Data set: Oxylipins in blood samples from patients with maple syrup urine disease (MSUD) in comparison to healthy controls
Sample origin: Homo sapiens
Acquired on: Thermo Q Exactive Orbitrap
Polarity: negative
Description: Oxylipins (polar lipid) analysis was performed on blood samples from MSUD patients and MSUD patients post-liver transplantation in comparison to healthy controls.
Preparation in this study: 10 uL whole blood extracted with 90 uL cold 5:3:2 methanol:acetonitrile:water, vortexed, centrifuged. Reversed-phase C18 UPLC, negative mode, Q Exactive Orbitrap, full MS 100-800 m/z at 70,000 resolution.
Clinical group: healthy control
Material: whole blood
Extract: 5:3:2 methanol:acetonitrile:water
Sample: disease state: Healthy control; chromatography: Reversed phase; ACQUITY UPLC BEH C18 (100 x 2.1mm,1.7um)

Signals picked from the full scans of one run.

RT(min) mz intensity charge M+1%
0.93 207.088 1.8e5 - -
0.93 127.014 1.8e5 - -
0.93 172.062 1.7e5 - -
0.93 153.029 1.6e5 - -
0.93 281.107 1.6e5 - -
0.93 228.089 1.6e5 - -
0.93 196.894 1.5e5 - -
0.93 647.910 1.5e5 - -
0.93 428.027 1.4e5 - -
0.93 230.104 1.4e5 - -
0.93 107.037 1.3e5 - -
0.93 218.068 1.2e5 - -
0.93 162.077 1.2e5 - -
0.93 220.084 1.2e5 - -
0.93 204.089 1.2e5 - -
0.93 177.040 1.2e5 - -
0.93 346.126 1.2e5 - -
0.93 200.093 1.2e5 - -
0.93 104.024 1.2e5 - -
0.93 230.070 1.1e5 - -
0.93 359.990 1.0e5 - -
0.93 443.919 1.0e5 - -
0.93 135.044 9.1e4 - -
0.93 260.115 9.1e4 - -
0.94 384.912 2.4e5 - -
0.94 497.045 2.2e5 - -
0.94 128.958 2.0e5 - -
0.94 291.135 1.4e5 - -
0.94 188.057 1.3e5 - -
0.94 208.072 1.2e5 - -
0.94 195.088 1.2e5 - -
0.94 223.083 1.0e5 - -
0.94 137.023 9.1e4 - -
0.94 188.856 8.5e4 - -
0.94 103.013 8.1e4 - -
0.94 104.952 7.8e4 - -
0.94 157.061 3.3e5 - -
0.94 318.512 1.9e5 - -
0.94 305.062 1.3e5 - -
0.94 245.104 1.3e5 - -
0.95 427.026 4.6e5 - -
0.95 390.988 2.8e5 - -
0.95 362.930 1.2e5 - -
0.95 188.884 1.0e5 - -
0.95 742.069 9.5e4 - -
0.95 150.946 8.1e4 - -
0.95 362.920 3.5e5 - -
0.95 113.023 1.3e5 - -
0.96 185.042 9.7e4 - -
0.97 118.050 9.8e4 - -
0.97 190.017 8.9e4 - -
0.98 384.901 2.9e5 - -
0.98 143.081 2.6e5 - -
0.98 216.909 2.0e5 - -
0.98 187.072 1.9e5 - -
0.98 261.136 1.0e5 - -
0.98 121.059 1.0e5 - -
0.99 152.071 1.5e5 - -
0.99 154.974 1.3e5 - -
0.99 194.927 1.2e5 - -
0.99 152.001 1.3e5 - -
0.99 202.108 1.1e5 - -
0.99 527.971 8.0e4 - -
1.00 631.937 2.9e5 - -
1.00 243.171 1.8e5 - -
1.00 353.840 1.6e5 - -
1.00 610.958 1.2e5 - -
1.00 552.895 1.1e5 - -
1.00 331.996 8.4e4 - -
1.00 264.967 3.5e5 - -
1.00 238.120 1.1e5 - -
1.00 184.061 1.0e5 - -
1.00 249.136 9.9e4 - -
1.00 406.895 8.3e4 - -
1.01 123.031 3.6e5 - -
1.01 742.069 9.4e4 - -
1.01 163.050 8.4e4 - -
1.01 240.004 8.2e4 - -
1.02 250.033 1.7e5 - -
1.02 327.935 8.9e4 - -
1.02 441.962 1.5e5 - -
1.02 171.011 1.3e5 - -
1.02 153.039 1.2e5 - -
1.03 124.039 3.5e5 - -
1.03 142.050 2.2e5 - -
1.03 158.081 2.0e5 - -
1.03 184.097 1.1e5 - -
1.03 122.071 1.1e5 - -
1.03 176.046 9.5e4 - -
1.03 365.004 8.5e4 - -
1.03 242.104 7.8e4 - -
1.03 213.124 7.7e4 - -
1.04 164.956 3.3e5 - -
1.04 195.077 2.1e5 - -
1.04 448.004 2.1e5 - -
1.04 179.093 1.4e5 - -
1.04 136.039 1.0e5 - -
1.04 232.120 9.8e4 - -
1.04 248.140 8.9e4 - -
1.04 479.970 8.4e4 - -
